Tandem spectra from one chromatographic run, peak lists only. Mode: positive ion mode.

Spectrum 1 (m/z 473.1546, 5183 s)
195.035   1000; 237.081   358; 116.967   205; 417.216   174; 361.153   117;
103.074   75; 267.119   30; 167.153   27; 255.118   24

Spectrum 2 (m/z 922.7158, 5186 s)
837.678   1000; 905.816   272; 577.539   246; 863.655   109; 623.613   90;
649.558   79; 601.595   68; 904.679   63; 603.629   53; 625.510   48;
576.438   48; 886.581   47; 838.304   45; 862.730   36; 575.611   36;
686.408   27; 685.577   25; 737.556   25; 864.743   23; 607.616   21;
840.728   20

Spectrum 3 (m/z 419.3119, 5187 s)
275.216   1000; 127.036   554; 293.114   279; 401.281   172; 149.031   152;
377.061   117; 402.299   105; 361.230   77; 359.238   74; 383.293   69;
261.257   67; 289.255   59; 233.015   48; 363.172   43; 113.101   42;
373.320   35; 362.215   34; 403.074   33; 279.173   31; 306.182   31;
179.069   26; 210.142   24

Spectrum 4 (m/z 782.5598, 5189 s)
723.513   1000; 184.002   410; 599.501   159; 724.497   154; 641.604   121;
523.533   43; 764.614   43; 537.534   41; 722.595   36; 588.093   31;
509.508   29; 393.324   28; 392.365   28; 600.507   27; 526.387   20

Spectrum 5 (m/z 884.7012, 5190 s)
184.014   1000; 867.001   440; 826.765   214; 825.673   182; 867.840   175;
603.507   136; 866.332   131; 602.506   94; 600.450   83; 599.480   71;
824.464   70; 701.734   61; 628.606   60; 799.642   60; 742.763   58;
798.596   58; 502.473   58; 783.693   54; 847.782   54; 739.667   51;
467.402   50; 827.725   48

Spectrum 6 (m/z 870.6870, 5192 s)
183.967   1000; 853.786   211; 811.669   154; 573.574   59; 599.509   47;
575.540   43; 810.637   43; 852.823   40; 608.545   33; 687.666   31;
785.609   22

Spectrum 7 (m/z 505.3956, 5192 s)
487.426   1000; 445.360   389; 488.318   389; 447.274   219; 446.298   167;
471.456   137; 429.390   133; 462.938   129; 283.121   117; 281.095   104;
469.489   102; 311.063   96; 432.261   68; 344.171   67; 123.039   67;
448.216   64; 297.964   61; 364.349   60; 393.382   57; 353.335   57;
225.114   57; 461.507   56

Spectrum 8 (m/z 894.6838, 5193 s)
184.072   1000; 146.981   486; 711.621   372; 689.639   229; 835.613   101;
894.682   40; 124.999   35; 467.251   23

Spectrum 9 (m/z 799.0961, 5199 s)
739.580   1000; 184.087   801; 740.593   681; 755.504   501; 781.675   462;
657.440   302; 756.569   254; 780.866   207; 741.444   146; 658.620   95;
675.553   83; 782.599   75; 615.610   75; 670.991   65; 593.684   63;
525.507   60; 635.784   51; 609.372   47; 429.113   46; 408.388   45;
725.701   42; 714.519   42

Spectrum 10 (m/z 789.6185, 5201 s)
183.978   1000; 771.642   214; 184.952   189; 747.504   157; 649.510   100;
648.559   84; 730.483   74; 731.552   64; 746.663   48; 186.002   46;
729.605   40; 772.679   37; 604.534   34; 728.869   24; 585.442   22;
701.562   22; 659.464   20

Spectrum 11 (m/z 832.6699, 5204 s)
184.026   1000; 773.580   374; 814.942   100; 355.050   82; 184.960   55;
649.620   49; 691.762   45; 774.645   43; 772.554   31; 814.223   25;
815.869   23; 747.666   23; 786.634   22; 281.120   20

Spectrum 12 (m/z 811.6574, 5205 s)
184.002   1000; 752.571   640; 793.640   263; 753.542   178; 628.605   100;
538.430   57; 751.569   56; 754.458   54; 617.930   54; 794.636   43;
726.585   36; 185.075   35; 670.598   32; 769.401   29; 687.601   23;
681.581   22; 629.602   20

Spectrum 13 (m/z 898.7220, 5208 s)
881.760   1000; 601.480   561; 599.469   437; 184.037   143; 881.058   126;
603.558   84; 577.549   66; 600.603   47; 625.545   47; 863.818   46;
838.801   37; 840.740   33; 882.773   30; 551.578   26; 617.507   24;
839.619   24

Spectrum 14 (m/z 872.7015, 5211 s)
183.978   1000; 855.729   315; 575.478   201; 599.450   154; 573.558   80;
601.591   64; 608.497   41; 837.848   34; 577.566   30; 854.572   26

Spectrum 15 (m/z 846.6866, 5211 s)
183.979   1000; 575.533   118; 573.450   109; 549.454   102; 829.727   98;
601.538   65; 547.544   42; 608.479   31; 787.622   29; 828.770   26

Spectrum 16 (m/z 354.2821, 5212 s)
103.042   1000; 175.026   681; 337.215   307; 336.327   69

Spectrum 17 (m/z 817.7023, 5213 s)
184.022   1000; 799.822   233; 184.996   134; 185.996   72; 759.593   44;
800.679   42; 676.688   38; 758.650   38; 757.720   23

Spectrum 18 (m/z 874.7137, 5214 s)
601.501   1000; 575.480   888; 577.481   611; 857.743   560; 183.967   266;
603.543   159; 839.749   97; 184.965   62; 874.716   54; 576.555   44;
573.481   39; 602.651   37; 856.862   36; 814.655   27; 600.686   24;
185.947   22

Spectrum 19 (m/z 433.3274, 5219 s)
98.984   1000; 149.022   218; 210.949   81; 208.951   70

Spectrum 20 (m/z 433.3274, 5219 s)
289.077   1000; 275.098   995; 320.882   771; 141.059   735; 322.863   657;
127.068   530; 415.284   370; 293.099   314; 85.063   304; 307.249   270;
416.270   186; 99.085   177; 149.013   147; 318.977   119; 373.225   93;
210.967   92; 375.085   86; 208.923   83; 321.826   83; 239.266   73;
323.822   70; 359.263   65

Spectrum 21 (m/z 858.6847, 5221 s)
184.022   1000; 799.618   167; 840.860   103; 798.835   81; 717.659   60;
840.169   58; 773.638   52; 196.221   45; 602.565   44; 800.631   44;
601.627   43; 184.956   32; 734.694   31; 504.382   20; 841.786   20

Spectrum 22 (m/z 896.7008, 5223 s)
879.716   1000; 837.652   965; 183.978   434; 599.505   422; 551.520   242;
838.753   163; 713.658   143; 597.505   124; 836.619   110; 811.641   109;
623.554   76; 601.671   64; 575.509   63; 878.153   52; 861.738   46;
712.735   40; 549.671   29; 603.666   29; 711.707   28; 600.740   26;
880.591   26; 866.542   23

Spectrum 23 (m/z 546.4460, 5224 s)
529.361   1000; 528.397   658; 447.327   551; 459.345   92; 486.419   87;
487.239   66; 470.372   65; 510.775   56; 416.222   53; 475.483   53;
156.091   52; 428.269   52; 458.194   52; 262.180   43; 352.197   42;
511.580   42; 530.486   40; 502.339   39; 489.464   38; 419.239   37;
505.249   36; 384.238   35

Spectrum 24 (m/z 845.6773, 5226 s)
183.978   1000; 184.941   234; 827.715   189; 828.724   130; 785.744   38;
660.769   33; 547.548   30; 600.781   27; 786.674   27; 186.123   27;
704.944   20

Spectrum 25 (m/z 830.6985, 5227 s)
183.991   1000; 689.713   288; 812.621   177; 771.500   118; 184.995   56;
647.512   44; 813.654   38; 772.668   35; 787.639   31; 770.562   29;
753.662   25; 446.341   21

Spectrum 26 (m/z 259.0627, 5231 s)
241.104   1000; 217.022   364; 157.047   284; 203.216   236; 242.125   227;
202.170   203; 175.167   187; 200.080   170; 216.236   146; 185.169   112;
135.124   87; 213.143   71; 231.293   68; 163.050   65; 142.105   60;
182.943   60; 158.062   54; 242.907   51; 230.139   51; 185.996   49;
165.181   46; 173.196   36

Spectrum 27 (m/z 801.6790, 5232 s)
183.994   1000; 783.715   351; 759.618   67; 784.708   45; 743.551   41;
184.964   40; 758.637   36; 660.668   28; 677.463   28; 741.677   21

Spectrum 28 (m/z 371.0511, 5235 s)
328.972   1000; 355.156   462; 353.189   418; 259.150   319; 194.967   176;
311.001   140; 294.983   117; 128.969   98; 241.148   93; 354.072   80;
352.318   77; 147.041   70; 313.143   64; 203.136   53; 311.899   35;
309.259   29; 274.215   26; 244.204   26; 287.107   25; 269.218   25;
161.091   24; 325.254   24

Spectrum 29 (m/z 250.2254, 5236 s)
138.062   1000; 178.086   619; 193.116   522; 179.094   365; 190.108   331;
153.081   211; 140.131   169; 233.121   163; 232.139   117; 192.147   103;
152.039   61; 208.168   47; 194.181   40; 100.139   38; 138.999   33;
189.169   26; 217.255   24; 162.107   22

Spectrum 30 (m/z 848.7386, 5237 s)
575.491   1000; 551.483   357; 549.486   229; 183.975   201; 577.502   200;
831.760   133; 603.509   79; 185.019   49; 830.692   38; 576.552   38;
789.618   37; 547.554   25; 574.715   23

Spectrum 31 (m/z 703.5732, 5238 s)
183.992   1000; 685.515   327; 364.240   146; 365.209   130; 686.481   75;
643.400   61; 339.231   38; 340.288   33; 645.511   28; 314.136   23;
391.192   23

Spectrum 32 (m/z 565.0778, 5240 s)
371.006   1000; 547.474   305; 546.432   161; 505.422   100; 507.353   80;
489.424   51; 522.675   41; 529.539   39; 548.377   37; 506.423   35;
491.404   34; 556.605   31; 415.303   30; 477.245   26; 195.057   25;
519.393   23; 309.298   22; 393.287   22; 313.207   22; 494.977   21;
267.215   21; 321.231   21

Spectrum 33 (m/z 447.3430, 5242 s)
289.042   1000; 141.032   691; 307.122   310; 85.084   155; 99.075   154;
148.999   70; 431.153   21

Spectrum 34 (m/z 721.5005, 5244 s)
183.953   1000; 703.563   542; 597.453   514; 185.109   258; 661.482   237;
483.364   172; 662.719   159; 623.710   140; 537.601   121; 677.464   121;
575.573   103; 465.420   103; 507.450   98; 573.784   97; 591.458   93;
497.808   87; 660.681   82; 633.258   81; 704.475   79; 459.149   75;
645.576   75; 663.666   73

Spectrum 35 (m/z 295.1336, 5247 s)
277.106   1000; 237.046   721; 235.121   240; 223.185   199; 278.053   165;
238.182   158; 222.135   136; 252.283   130; 253.075   105; 165.131   104;
236.168   97; 249.178   91; 210.115   77; 139.157   69; 267.183   66;
177.188   65; 179.099   65; 159.154   64; 259.132   59; 125.159   56;
140.135   54; 151.112   52

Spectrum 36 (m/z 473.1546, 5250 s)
195.035   1000; 237.081   411; 417.217   288; 116.967   199; 361.155   135;
103.075   125; 267.115   32; 209.075   29; 399.198   23; 152.188   23;
123.040   21; 181.080   21; 341.158   21; 255.120   20

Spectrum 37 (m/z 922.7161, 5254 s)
837.693   1000; 905.761   245; 577.603   234; 649.461   123; 863.760   117;
623.555   59; 601.593   57; 625.486   53; 904.763   44; 686.536   34;
603.538   32; 575.704   32; 862.599   31; 311.117   28; 739.653   27;
576.552   25; 840.614   24; 608.650   23

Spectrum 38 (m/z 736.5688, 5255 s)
184.072   1000; 185.075   251; 186.076   109; 124.999   43

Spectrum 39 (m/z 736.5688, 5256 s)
183.990   1000; 184.990   282; 186.039   85; 718.724   69; 701.637   55;
663.554   48; 719.545   45; 678.738   40; 676.480   31; 612.733   29;
498.408   29; 552.577   24; 497.404   22

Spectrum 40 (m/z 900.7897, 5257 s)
601.501   1000; 883.758   733; 603.511   434; 599.552   124; 900.791   67;
865.781   63; 602.577   62; 882.525   50; 600.476   45; 621.399   44;
627.518   39; 841.481   34; 579.649   31; 842.587   23; 629.651   21;
575.537   21; 604.392   21

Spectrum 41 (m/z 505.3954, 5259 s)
487.471   1000; 488.389   441; 445.408   226; 447.402   200; 470.433   194;
446.425   119; 364.369   97; 281.273   96; 486.593   93; 489.343   86;
283.108   80; 459.501   78; 275.035   75; 411.326   73; 339.210   72;
443.424   68; 375.335   64; 359.082   61; 177.218   61; 269.176   60;
431.307   54; 417.091   54

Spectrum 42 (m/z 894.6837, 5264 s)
184.072   1000; 146.981   644; 711.622   470; 689.639   284; 835.612   121;
894.685   49; 124.999   38; 467.251   31

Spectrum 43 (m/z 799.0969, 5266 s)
739.572   1000; 184.003   669; 740.603   525; 755.522   489; 781.698   392;
657.650   222; 780.606   162; 756.465   155; 658.633   135; 741.529   131;
525.592   82; 411.001   58; 616.793   54; 615.702   50; 412.204   47;
605.035   47; 782.735   46; 675.584   45; 763.734   44; 725.807   44;
521.181   41; 526.537   37

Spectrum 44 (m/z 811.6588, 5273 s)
183.979   1000; 752.543   740; 793.601   301; 753.510   209; 751.648   104;
628.588   75; 618.120   74; 184.948   61; 552.555   57; 687.733   40;
538.429   39; 750.908   35; 726.512   33; 754.294   30; 794.661   29;
627.540   27; 670.675   22; 671.569   20

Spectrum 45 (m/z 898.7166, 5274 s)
881.775   1000; 601.620   594; 599.489   473; 184.064   156; 881.074   107;
603.526   74; 839.646   62; 577.619   57; 863.755   55; 625.579   46;
600.661   40; 838.728   36; 813.694   29; 840.590   29; 882.611   25;
551.684   24

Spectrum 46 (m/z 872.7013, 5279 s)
183.973   1000; 855.837   270; 575.489   167; 599.495   130; 573.490   69;
601.589   44; 608.500   42; 577.635   33; 854.742   32; 504.328   32;
837.664   22

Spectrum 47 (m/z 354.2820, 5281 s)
103.088   1000; 175.070   641; 337.223   294; 336.320   67

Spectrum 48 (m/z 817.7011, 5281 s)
183.959   1000; 799.670   218; 184.961   143; 186.028   54; 758.569   44;
757.631   41; 676.555   29; 800.739   24; 775.503   24; 677.658   23;
774.367   22

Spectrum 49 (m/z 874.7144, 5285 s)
601.505   1000; 575.505   940; 577.498   741; 857.750   721; 183.981   335;
603.597   143; 839.819   105; 185.066   66; 576.557   55; 573.502   46;
856.726   42; 602.540   36; 186.018   34; 815.648   32; 574.610   29;
578.398   29; 591.533   26; 579.506   24

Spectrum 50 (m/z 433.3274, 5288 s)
98.984   1000; 149.022   251; 210.949   185; 208.952   143; 212.945   24

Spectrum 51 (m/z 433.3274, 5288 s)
289.077   1000; 320.876   854; 275.141   852; 141.066   766; 322.843   686;
127.083   616; 307.160   390; 415.369   314; 293.068   295; 149.026   209;
99.112   207; 416.241   167; 373.094   130; 318.954   104; 210.921   97;
323.808   84; 208.989   82; 397.323   66; 375.329   63; 321.839   62;
320.257   61; 417.322   54

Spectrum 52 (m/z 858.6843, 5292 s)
184.019   1000; 799.620   112; 840.692   88; 602.649   59; 841.732   51;
196.176   42; 798.693   37; 800.682   37; 184.902   32; 673.670   29;
576.517   25; 601.526   24; 797.071   22; 797.840   21

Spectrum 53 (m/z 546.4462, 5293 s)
529.384   1000; 447.299   967; 528.394   767; 488.367   316; 510.516   189;
487.361   172; 461.342   145; 530.542   144; 347.143   119; 511.418   112;
267.139   112; 486.421   112; 197.039   94; 471.241   90; 473.231   83;
489.858   77; 156.139   74; 311.301   74; 209.170   74; 446.417   70;
400.250   70; 474.554   68

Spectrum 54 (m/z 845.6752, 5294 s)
184.015   1000; 827.829   173; 185.051   147; 828.827   114; 785.539   55;
574.698   43; 787.365   35; 660.613   31; 771.632   30; 786.517   25;
801.668   23; 741.651   23; 524.555   21; 548.519   21

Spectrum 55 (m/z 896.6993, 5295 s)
837.643   1000; 879.727   851; 599.512   386; 183.983   273; 713.661   158;
836.670   145; 597.552   144; 551.560   114; 838.740   112; 811.598   100;
601.500   91; 878.774   86; 575.593   72; 861.770   55; 623.595   51;
711.721   48; 712.641   33; 577.725   31; 702.699   30; 756.655   30;
767.748   26; 877.996   25

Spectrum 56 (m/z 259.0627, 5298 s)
241.160   1000; 217.045   896; 202.063   383; 242.067   372; 216.008   348;
223.193   337; 203.067   267; 187.015   225; 200.027   210; 157.147   208;
177.094   199; 201.201   183; 147.054   181; 213.231   175; 137.018   171;
121.022   161; 141.157   148; 152.919   141; 183.046   135; 199.098   121;
163.015   119; 244.061   114

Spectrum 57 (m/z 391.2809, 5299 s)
279.088   1000; 148.973   978; 113.071   292; 261.172   169; 166.953   159;
373.262   136; 374.319   39; 331.156   31; 233.174   31; 279.961   21;
294.310   20

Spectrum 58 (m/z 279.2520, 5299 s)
164.142   1000; 124.111   839; 279.255   817; 236.211   754; 207.184   587;
222.195   528; 150.127   381; 138.127   374; 139.122   292; 153.138   245;
262.227   220; 179.153   142; 149.022   114; 98.096   101; 165.137   92;
110.096   79; 167.153   77; 178.158   76; 141.138   72; 221.199   66;
113.107   48; 190.158   48

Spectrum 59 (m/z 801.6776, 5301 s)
184.013   1000; 783.625   314; 759.575   81; 743.569   73; 758.578   59;
784.679   47; 741.648   36; 660.598   34

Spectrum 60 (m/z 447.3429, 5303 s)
289.088   1000; 141.078   775; 307.136   305; 85.095   183; 99.083   153;
148.940   76; 429.248   39; 431.155   34

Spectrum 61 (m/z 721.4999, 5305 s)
184.016   1000; 597.568   523; 537.612   342; 703.457   307; 661.471   231;
591.393   183; 685.573   122; 645.495   113; 552.817   108; 625.696   103;
663.480   101; 589.402   95; 647.486   93; 577.483   89; 623.566   89;
501.332   82; 441.256   78; 481.285   77; 689.418   73; 417.277   65;
627.485   64; 712.616   61

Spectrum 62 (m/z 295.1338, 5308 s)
277.204   1000; 178.971   936; 123.079   823; 253.094   741; 125.115   588;
281.836   565; 133.102   536; 229.877   529; 99.909   494; 191.012   471;
235.138   470; 231.965   468; 138.125   449; 223.187   443

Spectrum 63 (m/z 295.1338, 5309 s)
277.208   1000; 237.039   814; 238.260   282; 235.102   274; 253.186   133;
252.201   132; 223.217   130; 222.094   120; 278.237   102; 221.109   82;
259.265   77; 234.142   74; 179.185   68; 125.110   65; 183.071   65;
165.186   64; 153.099   59; 251.127   54; 123.006   52; 207.159   47;
267.225   47; 236.175   47

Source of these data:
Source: Mus musculus
Sample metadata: material: lung; method: LC-MS/MS lipidomics, HSS T3 column, Velos Orbitrap, positive mode; strain: C57BL/6J
Data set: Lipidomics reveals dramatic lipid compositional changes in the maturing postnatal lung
